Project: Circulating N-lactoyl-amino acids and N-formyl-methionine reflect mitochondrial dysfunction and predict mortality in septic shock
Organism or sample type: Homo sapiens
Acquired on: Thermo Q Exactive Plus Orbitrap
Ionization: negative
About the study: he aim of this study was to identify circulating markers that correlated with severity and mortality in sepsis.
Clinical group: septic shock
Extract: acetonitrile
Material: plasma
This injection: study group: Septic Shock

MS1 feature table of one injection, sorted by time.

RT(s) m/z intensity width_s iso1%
386 376.907 7.0e4 9 -
386 141.075 6.7e4 11 -
386 106.041 6.3e4 20 -
386 171.041 6.3e4 7 -
386 359.045 6.0e4 6 -
386 132.020 6.0e4 20 -
386 105.047 5.9e4 21 -
386 728.880 5.7e4 5 -
386 288.998 5.4e4 12 -
386 134.047 4.9e4 18 -
386 638.947 4.9e4 6 -
386 391.123 4.5e4 10 -
386 752.841 4.2e4 5 -
386 580.905 4.0e4 7 -
386 686.870 3.0e4 6 -
386 157.087 2.9e4 15 -
387 353.149 6.8e5 9 -
387 185.076 4.7e5 9 -
387 105.038 2.5e5 16 -
387 413.171 2.5e5 9 -
387 229.094 2.4e5 11 -
387 434.948 2.2e5 11 -
387 416.145 1.8e5 10 -
387 508.219 1.8e5 13 -
387 118.041 1.5e5 19 -
387 285.989 1.4e5 10 -
387 474.941 1.1e5 11 40
387 435.152 1.1e5 9 -
387 352.146 1.1e5 7 -
387 310.935 1.1e5 10 -
387 598.955 9.1e4 9 -
387 99.020 9.0e4 23 -
387 335.139 8.2e4 9 -
387 123.048 7.3e4 15 -
387 622.916 7.1e4 9 -
387 149.055 6.4e4 15 -
387 257.126 6.3e4 10 -
387 220.945 6.1e4 11 -
387 101.981 5.1e4 10 -
387 412.167 4.8e4 6 -
387 614.986 4.8e4 7 -
387 302.948 4.6e4 11 -
387 704.919 4.4e4 7 -
387 528.932 4.4e4 6 -
387 564.874 4.2e4 7 -
387 311.097 3.2e4 7 -
387 184.073 3.1e4 7 -
387 662.909 3.0e4 6 -
387 552.894 2.9e4 6 -
387 107.025 2.9e4 12 -
389 172.958 9.3e5 11 -
389 646.877 5.1e4 6 -
389 498.902 4.1e4 7 -
389 99.010 3.4e4 10 -
390 344.006 3.6e5 6 -
390 365.988 6.7e4 5 -
390 141.031 4.3e4 10 -
390 244.113 3.0e4 18 -
391 274.105 3.6e5 6 -
391 88.988 1.2e5 15 -
391 318.020 7.0e4 9 -
391 470.916 6.9e4 7 -
391 156.001 5.7e4 21 -
391 446.954 5.5e4 7 -
391 99.009 5.1e4 18 -
391 116.935 3.1e4 17 -
392 238.891 7.3e5 5 -
392 291.084 6.9e5 5 -
392 97.960 6.3e5 5 -
392 282.948 3.9e5 9 -
392 240.938 2.8e5 9 -
392 149.009 2.2e5 6 -
392 91.030 2.2e5 20 -
392 120.938 2.1e5 6 -
392 114.933 1.9e5 6 -
392 190.036 1.9e5 6 -
392 411.021 1.4e5 5 -
392 136.953 1.4e5 4 -
392 632.205 1.3e5 5 -
392 331.839 1.2e5 5 -
392 382.869 1.1e5 6 -
392 236.078 1.0e5 11 -
392 364.951 9.7e4 9 -
392 134.916 8.5e4 5 -
392 115.076 8.2e4 24 -
392 95.952 6.5e4 5 -
392 240.887 6.1e4 5 -
392 161.948 4.7e4 5 -
392 120.057 3.6e4 20 -
394 260.873 6.5e5 6 -
394 336.859 4.5e5 5 -
394 129.019 3.9e5 11 -
394 402.805 2.9e5 5 -
394 358.841 2.7e5 5 -
394 342.876 2.7e5 6 -
394 380.823 2.4e5 5 -
394 218.905 2.3e5 5 -
394 484.808 1.6e5 5 -
394 142.051 1.5e5 6 -
394 143.916 1.3e5 9 -
